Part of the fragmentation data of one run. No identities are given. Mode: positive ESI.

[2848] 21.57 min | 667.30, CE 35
635.35:999 510.22:748 452.25:227 636.35:209 478.15:175 337.30:132 511.25:128 617.33:103 496.18:84 631.32:72

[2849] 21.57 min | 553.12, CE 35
367.05:999 534.94:909 324.41:729 325.30:307 495.23:198 542.18:171 438.19:168 385.11:163 389.76:101 210.34:92

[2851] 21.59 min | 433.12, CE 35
271.13:999 272.13:142

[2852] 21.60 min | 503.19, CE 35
255.15:999 323.22:689 325.22:265 311.19:185 175.22:162 256.17:129 341.21:93 291.24:66 163.10:51 161.18:46

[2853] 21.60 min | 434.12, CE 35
271.12:999 272.16:156 273.14:25

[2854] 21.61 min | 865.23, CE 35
271.21:999 433.13:961

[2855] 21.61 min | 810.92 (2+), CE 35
736.64:999 680.54:380 679.82:314 1164.63:235 737.59:212 666.12:195 788.15:168 1165.72:119 1222.64:111 1065.59:106

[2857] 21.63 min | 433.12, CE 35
271.15:999 272.16:139

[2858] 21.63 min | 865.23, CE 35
433.12:999 271.14:824

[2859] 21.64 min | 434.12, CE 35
271.14:999 272.15:161

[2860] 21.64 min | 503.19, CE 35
255.13:999 323.17:708 325.25:291 311.15:226 175.17:198 256.13:129 341.14:115 163.16:65 291.21:62 161.09:46

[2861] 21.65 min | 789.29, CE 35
433.13:999 663.19:196 645.18:186 627.13:144 339.06:65 321.14:64 357.13:56 609.24:46 753.01:42 303.29:42

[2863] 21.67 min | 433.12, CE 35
271.11:999 272.22:132

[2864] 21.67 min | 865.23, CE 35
433.13:999 271.26:868

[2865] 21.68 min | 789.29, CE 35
433.08:999 663.18:213 645.38:116 627.23:106 609.15:77 338.93:72 303.24:63 321.14:63 771.18:51 357.26:49

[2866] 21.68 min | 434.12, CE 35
271.14:999 272.13:158

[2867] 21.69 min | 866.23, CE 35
433.07:999 271.11:938 434.11:73 272.23:38

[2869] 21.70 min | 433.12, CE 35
271.16:999 272.14:139

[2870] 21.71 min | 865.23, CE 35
271.19:999 433.16:930

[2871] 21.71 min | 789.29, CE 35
433.11:999 663.26:210 645.14:139 627.10:109 338.99:73 609.26:67 321.08:46 530.99:43 357.12:43 303.14:36

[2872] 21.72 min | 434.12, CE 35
271.14:999 272.15:147

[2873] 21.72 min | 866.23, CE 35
433.07:999 271.15:931 434.09:87 272.22:58

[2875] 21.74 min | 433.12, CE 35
271.14:999 272.14:131

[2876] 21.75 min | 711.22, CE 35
433.12:999 585.15:251 261.17:229 549.03:126 567.22:108 434.15:88 675.20:61 385.05:60 530.98:57 279.14:49

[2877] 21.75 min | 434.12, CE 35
271.12:999 272.18:155

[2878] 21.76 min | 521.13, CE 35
503.08:999 273.17:480 485.12:359 315.14:345 381.14:236 297.19:178 339.21:142 383.21:88 195.13:78 504.09:68

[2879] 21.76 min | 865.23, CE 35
433.06:999 271.09:882 531.20:80 735.59:66 562.75:66 844.05:64 847.28:58 793.09:50 637.64:41 791.36:29

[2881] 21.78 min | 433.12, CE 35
271.16:999 272.16:136

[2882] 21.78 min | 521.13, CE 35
503.13:999 273.20:498 315.18:360 485.09:342 381.16:224 297.18:168 339.17:140 504.09:87 383.25:83 195.15:74

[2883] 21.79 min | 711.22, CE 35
433.08:999 585.13:365 261.06:276 549.18:121 434.19:112 531.01:93 279.09:88 567.13:78 693.18:75 402.91:58

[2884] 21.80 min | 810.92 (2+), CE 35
736.66:999 679.87:323 680.59:307 666.14:243 1164.57:216 1165.63:154 737.66:150 722.44:107 1065.56:90 788.68:90

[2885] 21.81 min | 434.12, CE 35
271.13:999 272.17:146

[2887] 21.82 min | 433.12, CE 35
271.15:999 272.16:138

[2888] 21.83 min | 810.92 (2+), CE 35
736.43:999 680.10:930 737.15:926 1164.63:311 666.12:301 788.20:289 722.69:280 681.10:207 1165.66:172 1221.58:161

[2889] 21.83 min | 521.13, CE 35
503.13:999 273.16:435 315.17:355 485.05:343 381.20:216 297.14:191 339.22:152 504.19:132 195.14:68 383.35:68

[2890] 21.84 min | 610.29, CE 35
397.23:999 448.24:951 449.30:233 577.36:218 398.29:214 195.20:151 436.20:151 365.24:143 236.27:119 368.37:93

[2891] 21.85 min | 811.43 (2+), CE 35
736.65:999 680.10:505 788.19:183 737.61:172 1164.58:166 666.18:139 1165.58:123 722.63:120 680.94:102 1065.58:100

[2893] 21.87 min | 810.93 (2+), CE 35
680.12:999 737.14:948 736.36:841 1164.52:361 788.13:225 1165.57:224 722.71:222 666.06:217 681.14:188 793.30:177

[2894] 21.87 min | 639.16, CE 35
207.19:999 621.03:202 607.30:126 415.02:113 181.22:85 423.12:66 441.34:48 579.19:38 619.32:37 440.74:36

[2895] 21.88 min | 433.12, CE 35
271.14:999 272.17:132

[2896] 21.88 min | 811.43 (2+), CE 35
736.63:999 680.09:646 1164.62:238 737.58:211 722.65:166 788.64:124 787.81:115 1165.64:111 681.12:102 1221.65:78

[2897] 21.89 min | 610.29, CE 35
448.27:999 397.30:952 398.30:247 449.30:235 577.36:207 436.28:174 195.15:148 365.18:138 368.14:121 578.35:94

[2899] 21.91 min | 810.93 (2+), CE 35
736.67:999 680.60:380 679.85:345 1164.62:214 666.11:185 737.63:182 1165.62:137 788.62:99 1221.67:96 787.87:95

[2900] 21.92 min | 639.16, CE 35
207.14:999 621.03:235 414.92:104 607.22:82 181.14:74 441.08:57 579.15:49 423.06:48 397.18:43 427.47:36

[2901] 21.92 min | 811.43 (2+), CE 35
736.67:999 680.64:324 679.86:259 737.58:216 788.20:177 1164.57:166 666.05:159 722.70:123 1165.59:113 793.18:98

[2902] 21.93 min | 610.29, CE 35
448.27:999 397.30:994 398.34:278 449.31:221 577.35:219 195.21:197 436.35:125 368.31:110 365.32:108 396.58:103

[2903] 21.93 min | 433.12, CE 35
271.12:999 272.20:155

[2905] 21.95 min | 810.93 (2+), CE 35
736.36:999 737.12:975 680.06:910 1164.63:340 666.14:275 788.16:263 722.64:253 1165.67:191 793.17:165 1221.66:159

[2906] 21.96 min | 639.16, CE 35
207.16:999 620.87:238 415.10:158 607.38:136 219.02:79 423.19:74 584.17:67 441.44:50 345.08:48 619.48:48

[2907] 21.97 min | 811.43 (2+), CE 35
737.11:999 680.08:920 736.38:890 788.25:313 1164.63:284 722.71:268 665.94:215 681.20:200 666.65:165 1165.61:149

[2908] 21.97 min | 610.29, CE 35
448.28:999 397.31:989 577.35:277 398.33:260 449.28:248 195.16:170 365.33:123 368.28:117 436.20:112 236.23:90

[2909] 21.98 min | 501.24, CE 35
372.19:999 212.17:454 373.17:141 180.32:88 213.26:43 483.24:36 156.06:34 177.06:33 231.19:23

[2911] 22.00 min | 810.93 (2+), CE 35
737.10:999 680.14:979 736.41:862 1164.58:337 788.15:286 722.66:282 1165.64:178 681.13:156 665.81:148 666.61:143

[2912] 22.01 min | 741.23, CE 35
433.12:999 615.03:240 291.16:206 597.16:128 723.41:109 561.00:87 308.74:67 579.05:66 366.91:59 434.22:58

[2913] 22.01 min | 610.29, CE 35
448.30:999 397.30:947 449.30:256 398.34:253 577.35:231 195.20:183 368.17:144 436.23:121 365.28:113 396.55:101

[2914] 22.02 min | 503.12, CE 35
255.13:999 256.25:129 372.17:96 417.22:48 485.12:27 373.28:22 212.11:21

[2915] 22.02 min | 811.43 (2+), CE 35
737.12:999 736.42:989 680.12:983 666.11:315 1164.62:314 722.68:248 680.95:229 788.19:210 1165.63:180 1065.60:152

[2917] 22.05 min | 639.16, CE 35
207.24:999 620.97:782 415.18:341 397.25:192 607.37:181 181.25:134 440.87:76 427.10:52 219.31:52 622.41:43

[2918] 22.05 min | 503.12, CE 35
255.15:999 256.22:129 417.21:45 485.20:27

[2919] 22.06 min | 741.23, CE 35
433.11:999 615.24:208 291.37:185 309.04:122 578.89:87 273.26:77 597.08:63 560.80:61 403.13:61 434.25:58

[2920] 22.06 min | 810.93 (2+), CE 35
736.65:999 679.87:295 680.55:263 737.62:211 1164.60:187 666.18:147 1165.61:113 722.43:105 723.18:95 787.93:87

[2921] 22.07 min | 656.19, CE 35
207.20:999 621.04:763 415.18:418 638.58:311 219.11:242 609.46:221 619.95:176 417.11:166 413.59:124 440.54:118

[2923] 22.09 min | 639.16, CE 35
207.11:999 621.16:558 415.16:210 620.55:210 181.23:150 397.04:88 441.05:53 607.35:47 414.45:39 579.21:27

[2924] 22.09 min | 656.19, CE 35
207.16:999 621.01:880 415.12:300 638.42:202 397.37:92 416.21:77 609.09:69 441.03:56 608.25:47 198.93:42

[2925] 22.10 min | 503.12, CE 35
255.18:999 256.20:136 417.18:50 485.09:27

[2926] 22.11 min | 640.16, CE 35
207.13:999 621.04:699 415.05:335 181.17:126 621.99:110 208.14:109 620.32:86 397.04:84 441.17:56 423.28:42

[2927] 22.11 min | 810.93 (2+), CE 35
680.12:999 736.44:997 737.13:943 1164.61:361 788.20:258 666.17:246 1165.69:226 722.67:223 681.17:200 1065.56:181

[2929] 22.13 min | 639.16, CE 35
207.19:999 621.11:543 414.96:211 181.15:136 607.38:80 397.04:73 441.04:64 620.43:49 423.23:36 427.35:23

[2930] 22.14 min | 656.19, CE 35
207.18:999 621.03:973 414.95:456 397.14:136 637.55:111 608.30:109 416.14:93 609.09:92 219.07:70 440.97:62

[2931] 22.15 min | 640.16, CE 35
207.16:999 621.06:604 415.05:349 441.02:106 623.39:95 397.33:86 181.19:73 208.21:61 622.01:61 613.48:44

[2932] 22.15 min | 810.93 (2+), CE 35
736.63:999 680.10:619 737.57:203 722.66:194 1164.62:183 666.07:166 1165.66:128 681.14:117 788.76:112 787.89:102

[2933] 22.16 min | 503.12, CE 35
255.18:999 256.24:122 417.25:31 485.18:27 323.23:25

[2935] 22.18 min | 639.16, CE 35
207.21:999 620.95:722 414.90:332 181.09:184 607.43:164 441.17:72 423.32:51 397.27:46 601.01:35 579.10:32

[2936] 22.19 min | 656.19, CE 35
621.00:999 414.89:768 638.58:654 207.21:490 637.53:399 609.49:342 466.53:194 491.35:172 442.36:139 639.33:128

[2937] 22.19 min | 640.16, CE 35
207.21:999 621.02:645 415.07:283 623.29:143 607.45:115 621.98:101 397.13:97 208.21:85 181.20:54 441.13:49

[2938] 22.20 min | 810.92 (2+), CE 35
737.11:999 680.12:917 736.38:861 1164.59:368 788.21:353 666.22:267 722.63:240 1165.59:239 681.07:234 1065.61:155

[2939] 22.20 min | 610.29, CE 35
448.29:999 397.22:994 398.39:265 449.28:229 577.36:204 365.31:135 195.19:119 436.16:117 368.30:98 236.29:67

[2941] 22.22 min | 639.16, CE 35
207.22:999 621.04:633 607.30:202 415.17:147 181.07:141 397.21:92 427.14:90 616.48:57 613.49:50 527.06:46

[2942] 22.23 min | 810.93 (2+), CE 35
736.45:999 680.14:932 737.11:721 722.71:329 788.13:321 1164.60:308 666.64:195 665.88:195 1165.58:165 727.96:155

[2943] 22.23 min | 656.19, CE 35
621.04:999 620.00:783 638.20:707 618.75:536 207.21:411 608.43:263 219.18:259 355.35:247 624.86:219 555.14:216

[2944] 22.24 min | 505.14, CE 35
257.15:999 255.16:116 258.23:93 385.10:49

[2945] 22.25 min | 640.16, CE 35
207.08:999 620.98:944 623.39:689 415.02:309 429.30:248 609.48:200 607.38:188 613.67:177 622.06:143 397.17:141

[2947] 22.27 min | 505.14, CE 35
257.10:999 255.20:91 258.12:81 385.03:52

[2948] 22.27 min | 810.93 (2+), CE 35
736.37:999 680.11:892 736.98:662 1164.55:342 737.59:304 722.56:264 787.93:214 681.05:207 1165.66:201 665.90:185

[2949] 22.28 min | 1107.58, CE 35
439.51:999 615.46:731 457.32:550 597.36:423 421.42:365 1051.80:246 631.38:162 1078.69:159 456.41:159 803.82:159

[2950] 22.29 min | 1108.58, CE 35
439.32:999 615.28:885 457.30:758 421.38:714 597.33:515 616.32:284 588.96:278 633.03:246 440.45:227 634.15:220

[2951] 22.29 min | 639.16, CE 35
607.50:999 207.29:773 620.61:472 608.49:417 414.85:321 621.52:302 619.39:248 547.28:221 414.14:169 279.06:168

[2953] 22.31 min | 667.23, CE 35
648.11:999 647.24:852 649.00:477 418.72:462 631.09:284 617.28:277 539.34:250 401.21:206 633.03:203 527.04:200

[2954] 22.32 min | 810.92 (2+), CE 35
680.11:999 736.44:986 737.13:839 1164.64:370 788.14:295 722.64:264 681.10:206 1165.65:206 665.89:185 666.55:174

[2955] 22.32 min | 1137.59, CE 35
457.36:999 615.31:766 1081.81:706 439.45:503 597.42:321 421.47:303 1121.81:258 975.19:183 579.48:181 1081.12:124

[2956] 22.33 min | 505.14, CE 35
257.20:999 255.17:190 256.44:131 258.26:110 385.07:37 211.21:26

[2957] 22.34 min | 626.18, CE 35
607.34:999 413.29:616 608.36:325 591.22:189 414.35:157 395.29:142 415.08:108 593.47:93 609.32:78 381.27:76

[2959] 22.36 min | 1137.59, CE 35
615.35:999 457.35:846 1081.72:578 439.41:499 421.39:273 597.40:267 975.12:244 1121.69:124 795.11:124 579.45:119

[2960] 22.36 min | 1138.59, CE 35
615.25:999 457.33:723 1081.65:445 439.30:360 421.36:313 1121.66:233 597.33:223 616.32:197 794.87:166 975.07:152

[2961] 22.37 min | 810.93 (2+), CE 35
737.15:999 736.40:817 680.56:588 679.87:550 1164.60:334 666.16:250 788.17:235 1165.58:195 723.11:161 1221.60:124

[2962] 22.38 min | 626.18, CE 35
607.35:999 413.29:624 608.52:343 414.30:204 591.11:183 395.28:179 593.33:148 415.25:140 381.37:74 594.19:70

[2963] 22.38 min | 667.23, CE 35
647.15:999 613.10:973 631.32:943 479.86:676 419.13:638 401.41:597 509.27:563 648.15:531 559.31:491 369.24:490

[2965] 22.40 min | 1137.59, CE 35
615.26:999 457.41:659 1081.74:656 439.31:457 1121.84:438 421.46:428 597.31:265 975.32:185 633.30:167 579.30:94

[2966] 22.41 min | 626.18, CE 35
607.36:999 413.34:535 608.44:517 590.92:260 395.36:158 414.34:143 593.24:131 415.15:128 609.35:107 381.34:89

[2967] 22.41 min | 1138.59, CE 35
1081.65:999 615.32:589 457.23:538 1082.67:408 1121.69:356 421.43:239 439.22:235 616.46:183 1122.88:146 597.40:129

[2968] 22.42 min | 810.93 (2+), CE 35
736.64:999 679.84:414 680.58:275 666.15:220 737.66:216 1164.75:215 788.28:146 1165.68:131 1221.59:130 723.06:118

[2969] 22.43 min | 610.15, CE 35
448.26:999 397.29:988 398.25:286 577.39:267 449.29:210 436.17:175 195.19:157 365.29:142 368.16:119 396.54:90

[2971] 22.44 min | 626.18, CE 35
607.40:999 413.29:509 608.44:367 591.05:215 395.30:170 593.40:111 414.46:99 589.95:94 381.35:82 396.34:77

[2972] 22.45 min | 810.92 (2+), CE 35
736.69:999 680.14:608 788.24:213 1164.65:196 737.65:165 681.12:149 722.70:138 1165.70:112 665.86:88 1065.57:88

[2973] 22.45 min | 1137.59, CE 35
1081.73:999 1121.74:313 615.38:126 421.31:65 457.26:61 1010.73:54 1112.64:47 331.45:47 439.30:46 597.32:42

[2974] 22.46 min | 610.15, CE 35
448.29:999 397.33:986 449.37:236 398.36:223 577.40:222 195.09:169 436.26:157 365.29:120 368.27:114 236.21:112

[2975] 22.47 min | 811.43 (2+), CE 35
737.11:999 736.36:856 680.57:558 679.87:539 1164.56:268 722.71:244 666.09:211 788.66:194 1165.59:170 787.88:149

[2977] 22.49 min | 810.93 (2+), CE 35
736.38:999 737.11:951 680.12:742 788.19:243 722.71:242 1164.56:226 681.03:209 666.09:198 1165.59:144 1065.65:124

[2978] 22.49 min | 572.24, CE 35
386.98:999 541.67:852 243.01:835 368.86:618 225.17:557 207.08:312 351.17:239 368.11:192 561.53:141 542.60:114

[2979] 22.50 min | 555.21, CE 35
437.40:999 538.50:951 498.31:889 474.01:874 536.40:703 534.08:670 450.19:656 539.16:634 519.95:584 207.38:483

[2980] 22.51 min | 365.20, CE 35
329.07:999 319.20:319 301.13:314 347.13:152 330.13:44 257.33:24 302.11:22 320.29:22

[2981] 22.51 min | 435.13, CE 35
271.14:999 273.19:563 272.23:257 417.28:216 416.67:72 399.24:62 381.26:59 315.24:44 418.36:33 369.09:28

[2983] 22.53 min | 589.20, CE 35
325.20:999 323.24:788 175.13:308 291.16:115 311.26:112 559.25:103 324.16:85 341.12:69 201.23:68 326.23:65

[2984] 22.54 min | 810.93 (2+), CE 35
736.66:999 680.06:646 737.53:204 1164.66:200 722.72:185 788.19:160 1165.66:119 681.24:107 1221.69:102 1065.57:89

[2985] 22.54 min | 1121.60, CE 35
1065.72:999 1105.75:339 974.94:287 615.24:256 457.37:224 1102.50:165 421.36:128 439.30:102 1103.57:97 666.47:76

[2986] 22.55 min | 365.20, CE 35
329.02:999 319.10:393 301.16:314 347.12:168 330.13:84 320.23:35 302.24:30 283.27:26

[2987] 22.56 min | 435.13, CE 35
271.10:999 273.21:402 416.98:320 272.15:206 315.24:70 339.09:37 418.05:36 399.22:33 398.36:30 371.32:22

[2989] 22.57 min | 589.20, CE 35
325.30:999 323.18:693 175.18:303 291.15:140 559.23:105 201.16:97 311.19:87 324.16:81 341.09:75 541.26:73

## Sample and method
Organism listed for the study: Glycine max
MS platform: LTQ-FT (Thermo Fisher Scientific)
Sample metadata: cultivar: Koitozairai; tissue: green seed; organism: Glycine max
Dataset: Comparison of seed metabolites among soybean varieties
